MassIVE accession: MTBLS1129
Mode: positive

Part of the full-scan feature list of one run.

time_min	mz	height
2.34	306.040	1.2e4
2.34	91.054	8.3e3
2.34	622.324	7.1e3
2.34	622.078	5.5e3
2.35	416.244	1.2e4
2.35	453.208	2.2e4
2.35	590.060	1.9e4
2.35	708.356	1.6e4
2.35	369.202	1.0e4
2.35	472.450	9.1e3
2.35	566.690	9.0e3
2.35	567.285	8.2e3
2.35	472.253	7.1e3
2.35	471.046	7.0e3
2.35	315.125	6.9e3
2.35	472.652	6.1e3
2.35	547.636	5.4e3
2.36	590.314	2.4e4
2.36	350.174	1.7e4
2.36	566.892	1.3e4
2.36	708.107	1.2e4
2.36	350.513	1.0e4
2.36	567.090	9.5e3
2.36	588.557	7.8e3
2.36	588.307	7.4e3
2.36	594.809	6.9e3
2.36	399.220	6.6e3
2.36	470.848	5.5e3
2.36	532.199	5.5e3
2.37	274.588	1.2e4
2.37	510.218	5.6e3
2.37	734.300	1.6e4
2.37	352.202	1.5e4
2.37	297.670	1.5e4
2.37	386.630	1.4e4
2.37	341.861	1.2e4
2.37	533.287	7.4e3
2.37	371.176	6.5e3
2.37	239.966	5.8e3
2.38	335.857	2.1e4
2.38	512.284	1.8e4
2.38	577.261	8.0e3
2.38	441.329	7.0e3
2.38	354.508	5.7e3
2.38	114.091	2.0e4
2.38	473.251	5.3e3
2.39	435.234	2.2e4
2.39	579.977	1.2e4
2.39	350.601	8.5e3
2.39	534.286	7.5e3
2.39	378.872	6.7e3
2.39	438.256	2.8e4
2.39	351.730	1.9e4
2.39	435.485	1.9e4
2.39	292.506	1.9e4
2.39	248.088	1.3e4
2.39	334.642	1.1e4
2.40	437.261	2.6e4
2.40	449.691	2.2e4
2.40	370.206	8.6e3
2.40	312.782	7.4e3
2.40	363.637	7.2e3
2.40	534.295	6.5e3
2.40	419.696	6.4e3
2.40	428.258	5.2e3
2.40	218.148	5.2e3
2.40	520.478	5.1e3
2.40	343.201	1.2e4
2.40	272.936	6.2e3
2.40	414.229	6.1e3
2.40	419.894	5.4e3
2.41	338.805	1.1e4
2.41	255.945	1.0e4
2.41	346.221	7.0e3
2.41	321.624	1.2e4
2.41	569.036	5.3e3
2.42	655.850	3.0e4
2.42	332.171	2.9e4
2.42	596.322	2.0e4
2.42	442.773	1.1e4
2.42	390.186	1.1e4
2.42	604.294	1.1e4
2.42	674.822	1.0e4
2.42	327.916	7.9e3
2.42	329.695	7.2e3
2.42	674.321	6.7e3
2.42	431.565	6.0e3
2.42	330.195	5.9e3
2.42	466.923	5.8e3
2.42	462.866	5.3e3
2.42	400.159	5.3e3
2.42	269.160	5.2e3
2.42	557.714	3.2e4
2.42	437.569	3.1e4
2.42	455.211	2.9e4
2.42	341.658	2.7e4
2.42	344.857	2.5e4
2.42	450.212	2.3e4
2.42	332.425	1.9e4
2.42	341.909	1.9e4
2.42	441.199	1.2e4
2.42	516.778	1.2e4
2.42	682.307	1.0e4
2.42	543.711	9.2e3
2.42	524.740	7.5e3
2.42	467.859	7.2e3
2.42	317.797	7.0e3
2.42	468.200	6.7e3
2.42	449.884	6.6e3
2.42	378.721	6.4e3
2.42	554.702	5.6e3
2.42	328.168	5.5e3
2.42	310.168	5.4e3
2.42	450.703	5.3e3
2.42	547.217	5.2e3
2.43	366.839	1.6e4
2.43	476.712	1.5e4
2.43	601.317	1.2e4
2.43	572.290	7.9e3
2.43	426.556	6.9e3
2.43	581.781	6.3e3
2.43	458.219	6.1e3
2.43	423.749	5.6e3
2.43	429.720	5.6e3
2.43	426.885	5.5e3
2.43	696.350	2.6e4
2.43	477.219	2.4e4
2.43	549.750	2.4e4
2.43	336.458	1.9e4
2.43	504.183	1.3e4
2.43	429.473	6.1e3
2.43	713.372	5.9e3
2.43	424.216	5.4e3
2.43	715.318	5.1e3
2.44	475.917	2.7e4
2.44	283.172	2.2e4
2.44	379.485	9.6e3
2.44	363.144	7.2e3
2.44	339.200	7.0e3
2.44	375.223	6.9e3
2.44	350.720	5.9e3
2.44	362.637	2.4e4
2.44	155.153	1.4e4
2.44	504.938	1.0e4
2.44	703.364	1.0e4
2.44	466.777	8.4e3
2.44	381.611	8.4e3
2.44	371.161	7.3e3
2.44	627.326	7.1e3
2.45	391.197	2.2e4
2.45	619.262	2.1e4
2.45	400.557	1.9e4
2.45	403.847	1.2e4
2.45	608.271	1.1e4
2.45	675.328	8.6e3
2.45	616.254	8.4e3
2.45	520.255	6.8e3
2.45	597.784	6.3e3
2.45	553.262	6.0e3
2.45	303.137	5.8e3
2.45	443.933	5.6e3
2.45	611.320	5.5e3
2.45	325.846	5.1e3
2.45	586.290	3.1e4
2.45	255.942	1.1e4
2.45	359.227	9.7e3
2.45	290.945	5.0e3
2.46	279.092	8.9e3
2.46	272.933	6.4e3
2.46	452.546	5.7e3
2.46	651.810	3.0e4
2.46	447.525	1.9e4
2.46	398.239	8.8e3
2.46	335.897	8.4e3
2.46	448.194	5.4e3
2.47	486.293	6.4e3
2.47	515.320	6.1e3
2.47	395.736	5.8e3
2.47	589.283	5.6e3
2.47	497.515	5.5e3
2.48	471.205	3.1e4
2.48	461.247	1.7e4
2.48	353.654	1.6e4
2.48	461.587	1.3e4
2.48	474.232	1.2e4
2.48	706.298	1.1e4
2.48	353.907	1.0e4
2.48	430.891	9.7e3
2.48	691.366	9.3e3
2.48	588.787	8.7e3
2.48	355.928	8.4e3
2.48	443.690	8.3e3
2.48	302.187	7.5e3
2.48	356.181	6.2e3
2.48	483.845	6.1e3
2.48	674.290	6.0e3
2.48	465.874	5.9e3
2.48	479.206	5.4e3
2.48	488.285	1.3e4
2.48	417.246	1.1e4
2.48	449.863	1.0e4
2.48	301.119	8.9e3
2.48	617.319	8.7e3
2.48	454.731	8.5e3
2.48	485.721	7.9e3
2.48	483.852	7.0e3
2.48	607.325	6.2e3
2.49	715.837	3.4e4
2.49	681.320	1.8e4
2.49	490.879	8.6e3
2.49	368.162	8.3e3
2.49	389.236	7.3e3
2.49	446.556	5.9e3
2.49	534.744	5.3e3
2.49	393.727	9.9e3
2.49	367.908	9.8e3
2.49	620.270	9.4e3
2.49	329.611	6.1e3
2.49	370.540	6.0e3
2.49	407.147	5.8e3
2.49	502.861	5.4e3
2.50	771.871	1.6e4
2.50	174.022	1.6e4
2.50	505.260	1.1e4
2.50	514.916	1.1e4
2.50	532.890	9.5e3
2.50	522.289	7.8e3
2.50	400.169	7.0e3
2.50	779.857	2.4e4
2.50	507.591	1.0e4
2.50	252.094	8.5e3
2.50	413.719	8.1e3
2.50	399.921	6.6e3
2.50	218.151	5.3e3
2.51	616.365	1.1e4
2.51	327.662	6.7e3
2.51	308.688	5.9e3
2.51	451.751	3.1e4
2.51	585.370	1.2e4
2.51	445.913	1.0e4
2.51	667.357	9.0e3
2.51	501.773	6.7e3
2.51	597.305	6.1e3
2.52	198.940	2.1e4
2.52	429.252	1.4e4
2.52	273.955	1.2e4
2.52	120.080	1.0e4
2.52	364.187	3.1e4
2.52	703.397	1.3e4
2.52	470.727	7.3e3
2.52	517.332	7.2e3
2.52	343.202	6.3e3
2.53	490.209	3.2e4
2.53	402.415	3.0e4
2.53	617.324	2.8e4
2.53	530.557	2.6e4
2.53	803.313	2.5e4
2.53	765.651	1.9e4
2.53	521.736	1.8e4
2.53	553.751	1.5e4
2.53	842.376	1.4e4
2.53	548.530	1.4e4
2.53	745.377	1.4e4
2.53	504.579	1.3e4
2.53	557.250	1.3e4
2.53	398.420	1.2e4
2.53	396.670	1.2e4
2.53	457.211	1.1e4
2.53	525.234	1.0e4
2.53	398.169	1.0e4
2.53	688.359	8.0e3
2.53	787.346	8.0e3
2.53	806.318	7.2e3
2.53	396.419	6.9e3
2.53	543.871	6.3e3
2.53	402.165	3.7e4
2.53	517.772	3.7e4
2.53	518.574	3.5e4
2.53	488.281	3.3e4
2.53	388.685	2.9e4
2.53	388.935	2.6e4
2.53	393.427	2.2e4
2.53	761.312	2.0e4
2.53	795.831	1.9e4
2.53	400.132	1.8e4
2.53	528.556	1.7e4
2.53	518.909	1.6e4
2.53	622.292	1.4e4
2.53	541.203	1.1e4
2.53	358.167	9.3e3
2.53	304.160	9.3e3
2.53	361.195	9.1e3
2.53	913.415	8.7e3
2.53	381.160	8.2e3
2.53	146.059	6.9e3
2.53	351.886	6.5e3
2.53	406.163	6.0e3
2.53	596.315	5.3e3
2.54	521.268	2.0e4
2.54	613.781	1.8e4
2.54	437.755	1.6e4
2.54	307.393	1.5e4
2.54	456.727	9.8e3
2.54	307.645	9.4e3
2.54	874.495	9.2e3
2.54	304.822	9.1e3
2.54	397.077	9.1e3
2.54	295.127	8.8e3
2.54	267.092	5.3e3
2.54	409.520	2.8e4
2.54	785.029	2.7e4
2.54	598.264	2.2e4
2.54	263.138	1.5e4
2.54	648.309	9.0e3
2.54	670.331	7.9e3
2.54	605.795	7.2e3
2.54	797.009	7.1e3
2.54	478.211	6.0e3
2.55	598.017	1.8e4
2.55	460.923	1.5e4
2.55	560.258	1.2e4
2.55	820.900	1.0e4
2.55	478.813	9.6e3
2.55	471.218	9.0e3
2.55	547.279	6.8e3
2.55	478.609	6.5e3
2.55	553.263	6.4e3
2.55	656.320	6.4e3
2.55	785.698	6.1e3
2.55	839.877	5.8e3
2.55	690.879	5.6e3
2.55	607.745	5.3e3
2.55	594.282	5.3e3
2.56	327.200	2.6e4
2.56	344.227	1.7e4
2.56	500.190	8.6e3
2.56	518.920	7.6e3
2.56	315.713	7.0e3
2.56	455.755	6.3e3
2.56	374.207	2.1e4
2.56	333.799	9.7e3
2.56	239.966	6.4e3
2.57	519.250	2.9e4
2.57	552.266	1.2e4
2.57	570.261	1.1e4
2.57	566.728	1.1e4
2.57	381.674	1.1e4
2.57	359.154	7.4e3
2.57	382.171	6.5e3
2.57	359.483	5.2e3
2.57	378.156	2.9e4
2.57	695.360	1.1e4
2.57	619.987	7.6e3
2.57	328.650	7.3e3
2.57	476.561	6.1e3
2.57	558.750	5.9e3
2.57	424.907	5.6e3
2.57	390.807	5.5e3
2.57	465.493	5.1e3
2.58	463.912	3.8e4
2.58	372.219	2.5e4
2.58	340.819	1.0e4
2.58	272.936	6.8e3
2.58	391.195	5.8e3
2.58	491.754	3.3e4
2.58	559.355	2.9e4
2.58	372.718	1.0e4
2.58	440.295	6.4e3
2.58	581.342	5.4e3
2.58	617.780	5.3e3
2.59	246.170	1.7e4
2.59	537.321	1.6e4
2.59	432.255	9.7e3
2.59	443.259	6.6e3
2.59	271.174	6.5e3
2.59	579.797	5.4e3
2.59	218.148	5.4e3
2.59	401.836	2.8e4
2.59	554.283	1.9e4
2.59	461.268	1.4e4
2.59	602.248	1.1e4
2.59	471.755	1.1e4
2.59	471.596	7.1e3
2.59	522.280	6.0e3
2.59	417.233	5.8e3
2.59	594.266	5.7e3
2.59	591.769	5.4e3
2.59	273.955	5.4e3
2.60	394.854	6.3e3
2.60	475.206	5.9e3
2.60	555.274	5.9e3
2.60	827.921	2.8e4
2.60	828.422	2.7e4
2.60	710.362	2.6e4
2.60	430.248	1.7e4
2.60	621.319	1.5e4
2.60	621.571	1.3e4
2.60	993.701	1.2e4
2.60	710.509	1.2e4
2.60	993.502	9.7e3
